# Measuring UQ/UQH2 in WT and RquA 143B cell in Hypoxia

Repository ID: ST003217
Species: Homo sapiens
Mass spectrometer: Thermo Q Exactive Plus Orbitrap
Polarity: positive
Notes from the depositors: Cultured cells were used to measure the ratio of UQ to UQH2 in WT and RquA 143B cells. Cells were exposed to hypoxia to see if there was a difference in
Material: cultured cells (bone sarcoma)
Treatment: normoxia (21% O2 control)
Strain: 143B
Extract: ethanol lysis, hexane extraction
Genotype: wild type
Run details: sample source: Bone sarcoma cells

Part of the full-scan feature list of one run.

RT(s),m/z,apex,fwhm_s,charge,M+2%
25,868.514,5.2e4,19,-,-
25,864.542,4.8e4,3,-,-
25,892.490,4.0e4,6,-,-
25,844.522,4.9e4,1,-,-
25,861.489,5.2e4,1,-,-
25,846.475,1.0e5,12,1,-
25,905.600,6.9e4,5,-,-
25,760.356,5.9e4,1,-,-
25,859.514,4.6e4,2,-,-
25,852.498,4.0e4,2,-,-
25,881.591,6.9e4,17,-,-
25,888.575,6.2e4,3,-,-
25,775.034,4.5e4,4,-,-
26,850.482,5.6e4,1,1,-
26,860.488,7.4e4,7,-,-
26,849.483,4.3e4,5,-,-
26,789.530,4.2e4,4,-,-
26,762.038,4.1e4,9,-,-
26,909.536,4.0e4,3,-,-
26,765.538,6.1e4,2,-,-
26,886.522,4.2e4,8,-,-
26,779.560,9.0e4,7,-,-
27,885.540,5.6e4,8,-,-
27,848.481,5.6e4,8,-,-
27,862.504,5.3e4,2,-,-
27,761.036,4.6e4,7,-,-
27,854.568,4.9e4,2,-,-
27,862.642,7.4e4,2,-,-
27,718.363,5.4e4,10,-,-
28,800.687,1.5e5,8,-,-
28,862.624,5.8e4,3,-,-
28,662.512,7.6e4,7,-,-
28,789.611,6.4e4,3,-,-
28,749.545,1.6e5,8,-,-
28,813.668,1.5e5,14,-,-
28,831.571,9.8e4,16,-,-
28,718.312,8.7e4,19,-,-
28,637.498,6.7e4,11,-,-
28,815.694,6.5e4,4,-,-
28,817.580,5.9e4,2,-,-
28,848.611,5.6e4,4,1,-
28,630.622,4.0e4,2,-,-
28,729.535,6.6e4,3,-,-
28,801.676,4.7e4,5,-,-
28,632.635,4.6e4,1,-,-
28,701.408,1.4e5,4,1,-
28,760.808,1.3e5,6,-,-
28,685.434,1.1e5,2,1,-
28,718.785,7.8e4,9,-,-
28,610.592,6.7e4,1,-,-
28,856.580,6.5e4,2,-,-
28,838.632,1.5e5,4,-,-
28,764.590,1.1e5,6,-,-
28,805.568,1.1e5,6,-,-
28,823.614,9.6e4,4,-,-
28,718.837,8.9e4,21,-,-
28,734.784,5.5e4,2,-,-
28,814.678,4.4e4,8,-,-
29,689.548,4.2e4,2,-,-
29,652.411,1.0e5,1,1,-
29,734.351,5.8e4,2,-,-
29,761.357,5.3e4,5,-,-
29,854.565,5.0e4,1,-,-
29,696.441,4.9e4,1,-,-
29,608.384,1.6e5,1,1,-
29,775.557,9.3e4,1,-,-
29,760.214,5.4e4,2,-,-
29,817.588,6.0e4,1,-,-
29,846.481,6.2e4,1,1,-
29,862.506,5.1e4,1,-,-
30,848.467,6.8e4,1,-,-
30,852.487,4.2e4,1,-,-
30,775.567,7.1e4,1,-,-
30,664.443,5.1e4,1,-,-
30,850.476,6.2e4,5,-,-
30,788.040,5.3e4,3,-,-
30,734.351,5.1e4,1,-,-
30,861.489,4.7e4,3,-,-
31,653.545,6.8e4,9,-,-
31,775.036,5.4e4,3,1,-
31,765.544,5.4e4,4,-,-
31,889.565,4.4e4,5,-,-
31,686.436,4.1e4,1,-,-
31,846.479,7.6e4,2,-,-
31,789.602,6.9e4,3,-,-
31,729.521,6.7e4,1,-,-
31,749.551,1.0e5,1,-,-
31,860.487,7.6e4,4,-,-
31,802.556,6.5e4,5,-,-
31,817.580,4.4e4,3,-,-
31,838.614,9.3e4,2,-,-
31,629.542,8.9e4,11,-,-
31,849.476,7.2e4,4,-,-
31,851.479,5.4e4,2,-,-
31,847.495,4.9e4,1,-,-
31,729.529,4.6e4,5,-,-
31,863.544,1.0e5,3,-,-
32,800.668,8.7e4,2,-,-
32,831.577,6.4e4,1,-,-
32,886.531,4.1e4,2,-,-
